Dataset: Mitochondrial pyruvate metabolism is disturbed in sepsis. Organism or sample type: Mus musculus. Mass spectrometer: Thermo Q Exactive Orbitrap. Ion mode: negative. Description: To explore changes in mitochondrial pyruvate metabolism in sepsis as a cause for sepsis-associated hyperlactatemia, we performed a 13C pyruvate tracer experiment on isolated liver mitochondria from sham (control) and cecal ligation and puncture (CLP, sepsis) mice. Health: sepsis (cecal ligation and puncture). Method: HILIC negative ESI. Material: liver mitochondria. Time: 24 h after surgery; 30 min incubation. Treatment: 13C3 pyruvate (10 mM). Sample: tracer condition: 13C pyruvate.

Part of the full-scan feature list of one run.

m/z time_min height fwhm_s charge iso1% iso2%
101.024 12.23 6.0e7 3 - - -
116.928 12.23 2.1e7 5 - - -
90.019 12.25 2.6e7 3 - - -
90.019 12.27 2.7e7 6 - - -
87.045 12.29 9.2e7 4 - - -
87.045 12.34 1.1e8 2 - - -
346.054 12.34 5.6e7 7 - - -
115.921 12.34 2.6e7 3 - - -
116.928 12.34 2.0e7 6 - - -
101.024 12.35 6.7e7 16 1 4 -
87.045 12.36 1.0e8 2 - - -
90.019 12.36 2.6e7 7 - - -
90.019 12.40 2.0e7 2 - - -
346.054 12.42 7.3e7 13 1 11 1
116.929 12.42 2.0e7 3 - - -
116.929 12.46 1.8e7 2 - - -
87.045 12.47 1.2e8 9 - - -
115.921 12.47 2.5e7 6 - - -
87.045 12.51 1.0e8 5 - - -
90.019 12.51 2.2e7 3 - - -
116.929 12.51 1.8e7 3 - - -
101.024 12.52 5.0e7 14 - - -
115.921 12.53 2.2e7 5 - - -
116.929 12.53 1.8e7 4 - - -
116.929 12.58 1.7e7 3 - - -
141.017 12.59 1.7e7 6 - - -
87.045 12.63 9.8e7 3 - - -
141.017 12.63 1.8e7 15 - - -
115.921 12.64 2.3e7 8 - - -
87.045 12.67 1.1e8 3 - - -
87.045 12.68 1.1e8 2 - - -
90.019 12.71 2.2e7 13 - - -
115.921 12.75 2.0e7 3 - - -
87.045 12.78 1.4e8 3 - - -
87.045 12.84 1.5e8 4 1 0 -
90.019 12.85 2.0e7 3 - - -
101.024 12.87 1.9e7 4 - - -
87.045 12.90 1.7e8 3 - - -
87.045 12.93 1.6e8 2 1 0 -
101.024 12.94 1.8e7 3 - - -
87.045 12.96 1.8e8 6 1 4 -
90.019 12.96 2.1e7 7 - - -
115.921 12.97 2.2e7 12 - - -
101.024 12.97 1.8e7 2 - - -
90.019 13.01 1.8e7 3 - - -
87.045 13.05 1.6e8 3 1 0 -
87.045 13.06 1.6e8 2 1 0 -
87.045 13.08 1.7e8 7 - - -
189.064 13.12 2.2e7 2 2 17 -
115.921 13.12 2.0e7 10 - - -
90.019 13.18 1.8e7 6 - - -
379.134 13.20 3.2e8 25 1 16 2
87.045 13.37 1.0e8 5 - - -
117.019 13.41 4.3e7 13 - - -
87.045 13.45 8.8e7 3 - - -
115.921 13.48 1.9e7 10 - - -
117.019 13.49 4.1e7 5 - - -
115.040 13.49 2.2e7 5 - - -
87.045 13.50 7.8e7 14 - - -
117.019 13.56 3.5e7 3 - - -
133.014 13.57 2.0e7 5 - - -
115.921 13.60 1.8e7 9 - - -
115.040 13.65 3.4e7 25 - - -
133.014 13.66 3.5e7 3 - - -
117.019 13.66 2.1e7 3 - - -
133.014 13.69 5.0e7 3 - - -
115.921 13.69 1.9e7 8 - - -
87.045 13.73 5.6e7 2 - - -
87.045 13.75 5.9e7 5 - - -
133.014 13.77 7.7e7 7 - - -
565.048 13.85 3.0e7 22 1 17 4
137.028 13.88 1.6e7 6 - - -
87.045 13.89 5.4e7 14 - - -
133.014 13.91 7.3e7 3 - - -
606.074 13.91 2.5e7 21 1 19 5
133.014 13.94 9.1e7 5 - - -
115.921 13.94 1.8e7 4 - - -
152.047 13.99 3.4e7 4 - - -
87.045 14.00 4.2e7 3 - - -
129.019 14.03 3.1e7 5 1 6 -
152.047 14.07 5.7e7 5 - - -
115.040 14.07 5.5e7 19 1 6 1
147.030 14.07 2.4e7 5 - - -
115.921 14.07 1.9e7 4 - - -
152.047 14.10 5.6e7 3 - - -
87.045 14.10 4.3e7 2 - - -
115.921 14.12 1.7e7 2 - - -
147.030 14.12 2.6e7 6 1 6 1
141.017 14.13 1.8e7 5 - - -
152.047 14.15 4.3e7 7 - - -
145.014 14.15 1.7e7 3 - - -
141.017 14.25 1.7e7 7 - - -
115.921 14.26 2.1e7 10 - - -
87.045 14.28 3.8e7 4 - - -
115.040 14.31 3.0e7 4 - - -
152.047 14.33 1.9e7 5 - - -
87.045 14.35 3.4e7 2 - - -
101.024 14.36 1.8e7 3 - - -
145.014 14.38 4.9e7 8 - - -
101.024 14.40 1.8e7 2 1 9 -
145.014 14.42 5.2e7 4 1 6 -
87.045 14.42 3.5e7 6 - - -
115.921 14.42 2.0e7 2 - - -
145.014 14.46 4.6e7 6 - - -
115.921 14.49 2.1e7 15 - - -
115.040 14.53 2.3e7 14 - - -
87.045 14.54 3.0e7 5 - - -
202.108 14.58 2.3e7 48 1 11 -
87.045 14.60 3.0e7 2 - - -
181.045 14.62 2.4e7 3 - - -
87.045 14.65 3.0e7 5 - - -
181.045 14.66 6.4e7 3 - - -
90.019 14.68 2.4e7 5 - - -
558.065 14.68 1.9e7 22 1 16 4
181.045 14.70 9.4e7 2 - - -
115.921 14.74 1.7e7 5 - - -
181.045 14.76 1.3e8 4 - - -
87.045 14.82 2.8e7 6 - - -
212.075 14.82 1.7e7 5 - - -
181.045 14.85 1.5e8 5 - - -
87.045 14.87 2.8e7 3 - - -
181.045 14.88 1.7e8 8 1 0 1
90.019 14.91 3.5e7 20 - - -
212.075 14.91 1.8e7 8 - - -
115.921 14.91 1.7e7 5 - - -
181.045 15.01 1.1e8 9 - - -
90.019 15.04 2.5e7 14 - - -
87.045 15.06 2.5e7 10 - - -
212.075 15.10 1.7e7 10 - - -
115.921 15.14 1.9e7 3 - - -
141.017 15.14 1.8e7 4 1 5 1
87.045 15.15 2.6e7 5 - - -
141.017 15.21 1.9e7 20 - - -
357.087 15.22 2.5e7 20 - - -
115.921 15.22 2.2e7 6 - - -
115.921 15.30 1.9e7 2 - - -
87.045 15.32 2.5e7 6 - - -
87.045 15.37 2.3e7 3 - - -
87.045 15.39 2.3e7 8 - - -
212.075 15.40 1.7e7 43 - - -
115.921 15.45 2.4e7 12 - - -
87.045 15.55 2.3e7 4 - - -
87.045 15.61 2.1e7 2 - - -
87.045 15.63 2.3e7 3 - - -
87.045 15.67 2.2e7 13 - - -
87.045 15.68 2.3e7 2 - - -
268.118 15.68 2.3e7 33 1 14 1
115.921 15.69 2.6e7 17 - - -
116.929 15.69 1.7e7 7 - - -
115.921 15.89 2.3e7 2 - - -
87.045 15.96 2.1e7 2 - - -
212.075 15.96 1.6e7 6 - - -
87.045 16.02 2.2e7 5 - - -
115.921 16.06 2.6e7 3 - - -
116.928 16.06 1.7e7 9 - - -
87.045 16.10 2.1e7 6 - - -
87.045 16.20 2.2e7 9 - - -
115.921 16.25 2.5e7 2 - - -
115.921 16.28 2.2e7 5 - - -
87.045 16.28 2.1e7 8 - - -
115.921 16.31 2.5e7 9 - - -
116.929 16.31 1.7e7 16 - - -
159.103 16.35 3.4e7 7 - - -
115.921 16.36 2.6e7 3 - - -
116.928 16.36 1.7e7 2 - - -
87.045 16.38 2.2e7 17 - - -
116.928 16.39 1.7e7 2 - - -
115.921 16.46 2.6e7 8 - - -
115.921 16.48 2.3e7 2 - - -
157.087 16.50 1.7e7 4 - - -
116.928 16.56 1.6e7 9 - - -
159.103 16.57 2.4e7 3 - - -
157.087 16.60 1.9e7 5 1 9 1
191.020 16.61 3.8e7 21 1 9 -
159.103 16.61 3.0e7 3 - - -
115.921 16.61 2.5e7 6 - - -
193.026 16.61 2.1e7 11 1 16 22
212.075 16.67 1.9e7 67 - - -
87.045 16.68 2.0e7 3 - - -
159.103 16.69 3.6e7 3 1 9 1
115.921 16.70 2.2e7 3 - - -
87.045 16.70 2.1e7 4 - - -
159.103 16.71 3.7e7 4 1 9 1
87.045 16.77 1.9e7 2 - - -
159.103 16.79 3.8e7 6 - - -
87.045 16.81 2.1e7 10 - - -
115.921 16.82 2.3e7 2 - - -
159.103 16.85 3.1e7 2 - - -
87.045 16.94 2.0e7 14 - - -
116.928 17.07 1.7e7 17 - - -
115.921 17.08 2.7e7 9 - - -
87.045 17.16 1.9e7 6 - - -
87.045 17.23 2.0e7 3 - - -
87.045 17.29 1.8e7 3 - - -
87.045 17.34 1.9e7 3 - - -
115.921 17.35 2.7e7 10 - - -
116.928 17.35 1.7e7 12 - - -
115.921 17.38 2.5e7 3 - - -
115.921 17.48 2.5e7 12 - - -
87.045 17.59 1.9e7 11 - - -
